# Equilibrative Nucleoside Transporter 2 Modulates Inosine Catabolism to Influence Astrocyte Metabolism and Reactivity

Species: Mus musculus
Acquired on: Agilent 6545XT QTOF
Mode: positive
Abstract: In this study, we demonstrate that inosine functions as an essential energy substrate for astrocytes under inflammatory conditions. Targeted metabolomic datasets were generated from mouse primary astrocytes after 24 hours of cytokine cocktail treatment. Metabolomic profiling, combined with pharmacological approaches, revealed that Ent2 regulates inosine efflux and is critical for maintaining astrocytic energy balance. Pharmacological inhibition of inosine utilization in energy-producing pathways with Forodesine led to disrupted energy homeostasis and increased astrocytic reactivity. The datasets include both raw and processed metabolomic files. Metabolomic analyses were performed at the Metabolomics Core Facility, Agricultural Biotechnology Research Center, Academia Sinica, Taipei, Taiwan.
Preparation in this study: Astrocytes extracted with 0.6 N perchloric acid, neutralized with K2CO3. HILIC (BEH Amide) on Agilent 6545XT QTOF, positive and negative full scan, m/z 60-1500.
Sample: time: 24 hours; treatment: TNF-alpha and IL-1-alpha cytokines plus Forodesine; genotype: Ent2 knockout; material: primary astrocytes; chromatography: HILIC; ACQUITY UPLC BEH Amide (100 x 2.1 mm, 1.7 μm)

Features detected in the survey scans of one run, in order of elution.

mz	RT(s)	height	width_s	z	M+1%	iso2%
304.899	467	2.8e2	12	-	-	-
105.954	467	2.8e2	9	-	-	-
251.982	468	3.4e2	9	-	-	-
112.076	468	3.0e2	10	-	-	-
123.055	468	2.8e2	9	-	-	-
138.066	469	5.4e2	76	-	-	-
142.142	469	2.7e2	5	-	-	-
103.086	469	4.7e2	81	-	-	-
147.169	470	4.8e2	15	-	-	-
121.040	470	2.5e2	4	-	-	-
116.071	470	3.5e2	24	-	-	-
156.139	471	3.1e2	6	-	-	-
155.070	471	3.8e2	27	-	-	-
152.070	472	3.1e2	8	-	-	-
195.138	472	2.9e2	6	-	-	-
337.142	473	2.9e2	4	-	-	-
105.954	473	3.2e2	9	-	-	-
181.123	475	3.1e2	6	-	-	-
953.189	476	3.6e2	3	-	-	-
859.468	478	4.3e2	14	-	-	-
137.097	478	4.1e2	20	-	-	-
375.098	478	2.5e2	5	-	-	-
147.169	478	4.1e2	31	-	-	-
714.393	478	3.4e2	5	-	-	-
112.076	478	3.3e2	6	-	-	-
119.087	478	3.2e2	26	-	-	-
182.081	478	3.1e2	21	-	-	-
1074.209	479	4.1e2	17	-	-	-
953.191	479	4.7e2	18	-	-	-
109.064	479	3.6e2	2	-	-	-
781.609	480	8.3e2	8	-	-	-
857.872	480	4.4e2	20	-	-	-
121.040	480	3.3e2	5	-	-	-
83.050	480	2.3e2	4	-	-	-
780.067	481	7.7e2	4	-	-	-
130.142	481	4.5e2	54	-	-	-
781.883	481	3.5e2	2	-	-	-
100.076	481	3.5e2	15	-	-	-
1074.462	481	3.4e2	6	-	-	-
957.522	481	3.1e2	3	-	-	-
1071.712	482	9.7e2	21	-	-	-
714.561	482	1.4e3	18	-	-	-
955.076	482	1.0e3	18	-	-	-
122.096	482	5.1e2	18	-	-	-
714.476	483	9.7e2	10	3	122	-
1071.461	483	9.5e2	22	-	-	-
954.853	483	7.3e2	24	-	-	-
143.154	483	3.4e2	3	-	-	-
111.044	483	3.2e2	4	-	-	-
183.102	483	2.9e2	4	-	-	-
857.471	483	1.5e3	20	-	-	-
781.427	483	8.1e2	17	-	-	-
1071.335	483	7.7e2	22	-	-	-
857.171	483	7.4e2	16	-	-	-
957.295	484	3.2e2	6	3	94	-
954.965	484	8.9e2	21	-	-	-
779.976	484	8.2e2	19	-	-	-
779.247	484	8.2e2	19	-	-	-
859.669	484	5.7e2	17	-	-	-
954.741	484	5.4e2	26	-	-	-
1071.083	484	2.9e2	4	-	-	-
123.055	484	2.7e2	7	-	-	-
99.099	484	2.5e2	2	-	-	-
857.372	485	1.5e3	17	-	-	-
857.271	485	1.3e3	18	2	62	-
781.702	485	8.2e2	8	-	-	-
955.409	485	5.3e2	21	-	-	-
952.300	485	1.4e3	22	3	208	-
1071.586	485	1.2e3	17	-	-	-
1071.837	485	9.0e2	16	-	-	-
781.337	485	7.7e2	4	-	-	-
953.080	485	7.7e2	17	-	-	-
779.338	486	1.4e3	21	-	-	-
779.885	486	1.3e3	20	-	-	-
857.571	486	1.3e3	18	-	-	-
659.749	486	4.1e2	9	-	-	-
957.073	486	3.3e2	5	3	103	-
859.368	486	3.2e2	4	-	-	-
421.329	486	3.0e2	6	-	-	-
714.894	486	1.1e3	16	-	-	-
955.188	486	1.0e3	15	-	-	-
955.298	486	6.1e2	25	-	-	-
716.558	486	5.8e2	12	-	-	-
1224.524	486	3.3e2	6	-	-	-
375.098	486	2.7e2	5	-	-	-
857.673	487	9.0e2	16	-	-	-
1071.209	487	6.4e2	20	-	-	-
781.790	487	5.5e2	20	-	-	-
859.768	487	5.3e2	16	-	-	-
859.568	487	3.9e2	16	-	-	-
251.982	487	3.6e2	18	-	-	-
116.071	487	2.8e2	2	-	-	-
1071.962	487	7.5e2	16	-	-	-
716.474	487	4.8e2	12	-	-	-
714.393	487	4.6e2	8	-	-	-
107.086	487	3.0e2	22	-	-	-
952.187	488	6.6e2	25	-	-	-
155.069	488	4.2e2	2	-	-	-
955.522	488	3.3e2	11	-	-	-
781.519	488	8.0e2	19	-	-	-
1074.332	488	4.4e2	16	-	-	-
781.882	488	4.0e2	11	-	-	-
183.102	488	3.0e2	2	-	-	-
857.071	488	2.9e2	9	-	-	-
714.979	489	8.3e2	8	-	-	-
130.159	489	4.7e2	100	-	-	-
137.097	489	3.8e2	44	-	-	-
715.062	489	5.0e2	17	-	-	-
819.248	489	4.3e2	8	-	-	-
909.941	490	7.2e2	9	-	-	-
1072.086	490	4.0e2	12	-	-	-
129.102	490	3.1e2	5	-	-	-
819.148	490	4.9e2	8	-	-	-
909.720	491	4.7e2	6	3	121	-
910.275	491	4.1e2	7	-	-	-
909.830	491	6.8e2	8	-	-	-
99.099	491	3.1e2	5	-	-	-
819.050	492	4.9e2	10	-	-	-
132.077	492	3.4e2	16	-	-	-
859.463	492	3.3e2	2	-	-	-
116.071	492	3.0e2	5	-	-	-
182.081	492	2.6e2	4	-	-	-
910.164	493	5.3e2	9	-	-	-
111.044	493	2.7e2	6	-	-	-
818.946	493	3.5e2	4	-	-	-
125.071	494	3.8e2	25	-	-	-
156.139	494	3.9e2	6	-	-	-
156.961	494	3.2e2	9	-	-	-
183.102	494	3.1e2	8	-	-	-
195.122	495	3.5e2	10	-	-	-
104.071	495	1.4e3	275	-	-	-
315.239	495	6.7e2	11	-	-	-
251.982	495	3.1e2	6	-	-	-
138.951	495	2.9e2	6	-	-	-
128.071	497	4.4e2	14	-	-	-
153.138	497	3.5e2	12	-	-	-
109.065	497	4.6e2	17	-	-	-
141.092	497	2.9e2	4	-	-	-
200.095	498	7.5e2	60	-	-	-
155.070	498	3.5e2	10	-	-	-
763.247	499	4.0e2	3	-	-	-
714.978	499	2.9e2	5	-	-	-
826.771	500	5.9e2	3	3	81	-
116.071	500	3.6e2	5	-	-	-
202.105	500	2.8e2	6	-	-	-
901.746	500	8.5e2	14	-	-	-
132.077	500	3.2e2	7	-	-	-
902.202	501	8.8e2	15	-	-	-
991.720	501	4.3e2	8	2	186	-
661.818	501	3.1e2	6	-	-	-
122.096	501	3.5e2	2	-	-	-
1102.133	501	2.4e2	5	-	-	-
119.087	502	2.9e2	8	-	-	-
114.091	502	2.6e2	4	-	-	-
661.750	502	5.0e2	3	-	-	-
904.110	502	3.7e2	3	-	-	-
195.138	502	3.6e2	4	-	-	-
763.171	502	3.3e2	5	-	-	-
763.557	502	3.2e2	5	-	-	-
1102.243	503	3.8e2	9	-	-	-
421.328	503	3.6e2	3	-	-	-
123.055	503	3.3e2	7	-	-	-
714.555	503	2.3e2	3	-	-	-
991.921	503	8.1e2	14	-	-	-
992.321	503	6.8e2	20	-	-	-
84.045	503	4.4e2	58	-	-	-
320.874	503	2.9e2	6	-	-	-
992.521	504	3.9e2	5	-	-	-
123.117	504	3.8e2	6	-	-	-
107.086	504	3.2e2	9	-	-	-
375.098	504	2.8e2	7	-	-	-
902.020	504	1.0e3	15	-	-	-
902.111	504	8.8e2	13	-	-	-
992.021	504	8.0e2	15	-	-	-
709.089	504	5.0e2	3	-	-	-
901.930	505	9.5e2	19	-	-	-
826.936	505	6.4e2	15	-	-	-
661.684	505	5.3e2	13	-	-	-
708.801	505	4.7e2	5	-	-	-
708.946	505	5.7e2	11	-	-	-
827.020	505	5.1e2	15	-	-	-
904.020	505	4.2e2	7	-	-	-
1102.023	505	2.8e2	4	3	149	-
156.140	505	2.8e2	4	-	-	-
826.853	506	7.4e2	10	-	-	-
992.121	506	1.0e3	13	-	-	-
763.481	506	5.4e2	10	-	-	-
991.820	506	5.4e2	18	-	-	-
708.873	507	7.7e2	8	-	-	-
902.293	507	6.3e2	13	-	-	-
992.421	507	3.9e2	11	-	-	-
763.251	508	5.4e2	2	-	-	-
421.328	508	3.5e2	14	-	-	-
183.102	508	3.5e2	4	-	-	-
903.836	508	3.4e2	8	-	-	-
661.754	508	2.9e2	4	-	-	-
901.837	508	1.2e3	16	-	-	-
763.326	509	6.3e2	14	-	-	-
202.180	509	5.5e2	179	-	-	-
763.555	510	4.5e2	3	-	-	-
